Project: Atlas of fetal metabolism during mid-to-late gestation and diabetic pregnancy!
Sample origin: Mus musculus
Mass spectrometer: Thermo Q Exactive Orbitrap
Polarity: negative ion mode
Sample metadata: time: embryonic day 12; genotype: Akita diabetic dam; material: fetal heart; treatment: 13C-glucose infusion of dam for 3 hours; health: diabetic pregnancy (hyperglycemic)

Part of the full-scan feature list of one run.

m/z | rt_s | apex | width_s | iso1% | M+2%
650.1355 | 396 | 2.8e4 | 19 | - | -
170.8318 | 396 | 2.5e4 | 19 | - | -
330.0591 | 396 | 2.5e4 | 13 | - | -
168.8346 | 396 | 2.3e4 | 13 | - | -
304.9973 | 396 | 1.7e4 | 13 | - | -
219.0861 | 396 | 1.6e4 | 16 | - | -
304.0144 | 399 | 1.0e5 | 22 | - | -
317.1072 | 399 | 8.6e4 | 19 | 22 | -
306.0113 | 399 | 8.0e4 | 22 | - | -
150.8848 | 399 | 4.5e4 | 16 | - | -
193.8138 | 399 | 4.5e4 | 19 | - | -
285.5350 | 399 | 3.3e4 | 19 | - | -
179.8404 | 399 | 3.2e4 | 19 | - | -
323.1274 | 399 | 3.1e4 | 13 | - | -
346.0692 | 399 | 3.0e4 | 16 | - | -
273.0998 | 399 | 2.6e4 | 19 | - | -
158.8449 | 399 | 2.0e4 | 16 | - | -
250.0919 | 402 | 2.0e5 | 22 | - | -
572.0770 | 402 | 1.5e5 | 22 | 22 | -
160.0597 | 402 | 1.2e5 | 22 | - | -
325.0929 | 402 | 1.2e5 | 22 | - | -
133.0504 | 402 | 1.1e5 | 229 | - | -
326.0632 | 402 | 9.8e4 | 19 | - | -
260.9967 | 402 | 9.8e4 | 19 | - | -
201.8004 | 402 | 9.7e4 | 22 | - | -
256.1120 | 402 | 9.4e4 | 22 | - | -
136.8899 | 402 | 8.9e4 | 13 | - | -
208.9933 | 402 | 8.7e4 | 16 | - | -
253.1020 | 402 | 8.6e4 | 22 | 29 | -
285.1191 | 402 | 8.5e4 | 19 | - | -
262.9946 | 402 | 8.4e4 | 19 | - | -
338.0607 | 402 | 7.3e4 | 19 | - | -
320.0753 | 402 | 7.2e4 | 22 | - | -
251.0952 | 402 | 6.8e4 | 22 | - | -
162.0665 | 402 | 6.2e4 | 19 | - | -
316.0787 | 402 | 6.1e4 | 19 | 34 | -
252.0986 | 402 | 5.5e4 | 22 | - | -
331.1134 | 402 | 4.4e4 | 19 | - | -
324.0964 | 402 | 4.1e4 | 16 | - | -
269.0145 | 402 | 3.9e4 | 16 | - | -
257.8178 | 402 | 3.8e4 | 19 | - | -
255.8209 | 402 | 3.8e4 | 19 | - | -
267.0168 | 402 | 3.7e4 | 13 | - | -
348.0854 | 402 | 3.4e4 | 16 | - | -
286.9107 | 402 | 3.2e4 | 16 | - | -
322.0720 | 402 | 3.0e4 | 16 | - | -
289.0785 | 402 | 2.9e4 | 13 | - | -
328.0600 | 402 | 2.8e4 | 13 | - | -
292.0887 | 402 | 2.8e4 | 13 | - | -
96.9645 | 402 | 2.5e4 | 19 | - | -
457.1431 | 402 | 2.5e4 | 19 | - | -
259.1222 | 402 | 2.4e4 | 13 | - | -
209.9325 | 402 | 2.4e4 | 16 | - | -
417.1770 | 402 | 2.4e4 | 16 | - | -
363.0209 | 402 | 2.0e4 | 13 | - | -
287.0721 | 402 | 2.0e4 | 13 | - | -
216.0862 | 402 | 1.9e4 | 77 | - | -
345.1021 | 405 | 1.3e5 | 25 | 19 | 91
290.9894 | 405 | 1.1e5 | 19 | - | -
290.0870 | 405 | 1.1e5 | 19 | - | -
288.9915 | 405 | 1.1e5 | 19 | - | -
210.9301 | 405 | 9.7e4 | 25 | - | -
222.0637 | 405 | 9.7e4 | 19 | - | -
184.0802 | 405 | 8.8e4 | 22 | - | -
192.0496 | 405 | 7.8e4 | 16 | - | -
371.1344 | 405 | 6.7e4 | 19 | - | -
373.0969 | 405 | 5.8e4 | 16 | - | -
224.0112 | 405 | 5.3e4 | 29 | - | -
377.1546 | 405 | 5.2e4 | 13 | - | -
321.0477 | 405 | 5.2e4 | 19 | - | -
285.0440 | 405 | 4.5e4 | 19 | - | -
224.0608 | 405 | 3.9e4 | 13 | - | -
239.0290 | 405 | 2.7e4 | 13 | - | -
236.0761 | 405 | 2.5e4 | 45 | - | -
94.9914 | 405 | 1.9e4 | 115 | - | -
250.0491 | 409 | 1.6e5 | 19 | - | -
401.0915 | 409 | 1.0e5 | 19 | - | -
189.0865 | 409 | 1.0e5 | 19 | - | -
251.0525 | 409 | 9.9e4 | 19 | - | -
250.0588 | 409 | 8.8e4 | 19 | - | -
178.0050 | 409 | 8.2e4 | 16 | - | -
252.0655 | 409 | 7.5e4 | 19 | - | -
306.1486 | 409 | 7.4e4 | 16 | - | -
399.1294 | 409 | 7.3e4 | 19 | - | -
161.0074 | 409 | 7.2e4 | 72 | - | -
72.0075 | 409 | 6.9e4 | 19 | - | -
249.0460 | 409 | 6.7e4 | 16 | - | -
158.0418 | 409 | 5.8e4 | 13 | - | -
189.0750 | 409 | 5.8e4 | 35 | - | -
377.1287 | 409 | 5.7e4 | 13 | - | -
251.0621 | 409 | 5.3e4 | 19 | - | -
216.0287 | 409 | 4.5e4 | 16 | - | -
308.1141 | 409 | 4.3e4 | 19 | - | -
290.1254 | 409 | 4.1e4 | 22 | - | -
216.0492 | 409 | 4.1e4 | 16 | - | -
214.9950 | 409 | 3.9e4 | 29 | - | -
244.0661 | 409 | 3.7e4 | 16 | - | -
311.1068 | 409 | 3.2e4 | 13 | - | -
186.0868 | 409 | 3.1e4 | 16 | - | -
274.1762 | 409 | 2.9e4 | 22 | - | -
195.0286 | 409 | 2.7e4 | 16 | - | -
179.0178 | 409 | 2.4e4 | 22 | - | -
174.0066 | 409 | 2.4e4 | 13 | - | -
272.0611 | 412 | 1.5e5 | 19 | - | -
385.1140 | 412 | 1.2e5 | 16 | - | -
256.0483 | 412 | 5.5e4 | 29 | - | -
257.0531 | 412 | 5.3e4 | 13 | - | -
360.0854 | 412 | 5.1e4 | 22 | - | -
229.0815 | 412 | 4.3e4 | 37 | - | -
118.0634 | 412 | 4.2e4 | 19 | - | -
391.1075 | 412 | 4.2e4 | 13 | - | -
118.0448 | 412 | 4.2e4 | 16 | - | -
391.1341 | 412 | 4.1e4 | 16 | - | -
376.0642 | 412 | 3.3e4 | 19 | - | -
281.0725 | 412 | 2.9e4 | 13 | - | -
206.0449 | 412 | 2.7e4 | 13 | - | -
200.0664 | 412 | 2.5e4 | 16 | - | -
245.0842 | 412 | 2.3e4 | 13 | - | -
331.0700 | 412 | 2.1e4 | 13 | - | -
344.0906 | 412 | 1.9e4 | 16 | - | -
381.0704 | 415 | 1.9e5 | 22 | - | -
239.0759 | 415 | 1.3e5 | 19 | - | -
218.0321 | 415 | 1.1e5 | 60 | - | -
304.1330 | 415 | 1.0e5 | 16 | - | -
198.0594 | 415 | 1.0e5 | 41 | - | -
435.1336 | 415 | 8.2e4 | 16 | - | -
358.1338 | 415 | 6.3e4 | 13 | - | -
413.1089 | 415 | 6.0e4 | 19 | - | -
375.1132 | 415 | 5.3e4 | 25 | - | -
413.1321 | 415 | 5.3e4 | 16 | - | -
299.0231 | 415 | 5.2e4 | 28 | - | -
177.0389 | 415 | 4.0e4 | 16 | - | -
302.0715 | 415 | 3.6e4 | 19 | - | -
190.0306 | 418 | 1.9e5 | 25 | 14 | -
155.0080 | 418 | 1.9e5 | 25 | - | -
223.0485 | 418 | 1.8e5 | 44 | - | -
337.0895 | 418 | 1.6e5 | 22 | - | -
282.0500 | 418 | 1.2e5 | 16 | - | -
179.0334 | 418 | 1.1e5 | 31 | - | -
646.0452 | 418 | 1.1e5 | 12 | - | -
231.0972 | 418 | 1.0e5 | 41 | - | -
338.0930 | 418 | 8.4e4 | 22 | - | -
396.0163 | 418 | 8.3e4 | 9 | - | -
272.9987 | 418 | 8.2e4 | 13 | - | -
585.1212 | 418 | 7.9e4 | 9 | - | -
297.9711 | 418 | 7.3e4 | 16 | - | -
312.1050 | 418 | 7.2e4 | 13 | - | -
219.0352 | 418 | 6.8e4 | 63 | - | -
369.1187 | 418 | 5.2e4 | 32 | - | -
195.0568 | 418 | 4.5e4 | 16 | - | -
195.0203 | 418 | 4.3e4 | 53 | - | -
375.1391 | 418 | 4.2e4 | 13 | - | -
353.0878 | 418 | 2.8e4 | 45 | - | -
159.0645 | 421 | 1.7e5 | 28 | - | -
771.0587 | 421 | 8.6e4 | 12 | - | -
320.0639 | 421 | 8.1e4 | 34 | - | -
397.1135 | 421 | 6.2e4 | 16 | - | -
427.1241 | 421 | 4.8e4 | 31 | - | -
282.0637 | 421 | 4.4e4 | 40 | - | -
403.1338 | 421 | 3.1e4 | 12 | - | -
936.5980 | 424 | 6.3e4 | 12 | 88 | -
327.0850 | 424 | 5.2e4 | 22 | - | -
143.9138 | 424 | 5.1e4 | 9 | - | -
97.1229 | 424 | 2.1e4 | 12 | - | -
999.1051 | 427 | 1.9e5 | 19 | - | -
123.9851 | 427 | 1.6e5 | 19 | - | -
89.0420 | 427 | 1.3e5 | 12 | - | -
123.9826 | 427 | 1.3e5 | 19 | - | -
631.1366 | 427 | 1.2e5 | 22 | - | -
124.0435 | 427 | 1.2e5 | 19 | - | -
756.1500 | 427 | 8.4e4 | 22 | - | -
193.0124 | 427 | 7.7e4 | 28 | - | -
248.9794 | 427 | 7.2e4 | 22 | - | -
205.0337 | 427 | 6.8e4 | 28 | - | -
881.1608 | 427 | 5.9e4 | 25 | - | -
152.9940 | 427 | 5.4e4 | 19 | - | -
874.5924 | 427 | 5.4e4 | 12 | 79 | -
198.0060 | 427 | 4.0e4 | 44 | - | -
197.9738 | 427 | 3.9e4 | 19 | - | -
940.1334 | 427 | 2.8e4 | 12 | - | -
253.0120 | 427 | 2.6e4 | 12 | - | -
374.0348 | 431 | 1.4e5 | 28 | - | -
226.0469 | 431 | 8.5e4 | 19 | - | -
811.5837 | 431 | 7.9e4 | 15 | 76 | -
167.9955 | 431 | 7.8e4 | 25 | - | -
106.9790 | 431 | 6.8e4 | 25 | - | -
81.9512 | 431 | 6.5e4 | 28 | - | -
207.9882 | 431 | 6.0e4 | 34 | - | -
125.9862 | 431 | 5.4e4 | 25 | - | -
128.0058 | 431 | 5.1e4 | 25 | - | -
78.9570 | 431 | 4.5e4 | 19 | - | -
302.0994 | 431 | 4.4e4 | 15 | - | -
93.9709 | 431 | 3.5e4 | 12 | - | -
149.9848 | 431 | 3.0e4 | 12 | - | -
250.0190 | 434 | 1.4e5 | 15 | - | -
330.0748 | 434 | 8.8e4 | 44 | - | -
175.0595 | 434 | 8.2e4 | 53 | - | -
299.0998 | 434 | 7.7e4 | 22 | - | -
249.0647 | 434 | 7.0e4 | 28 | - | -
270.0276 | 434 | 6.2e4 | 25 | - | -
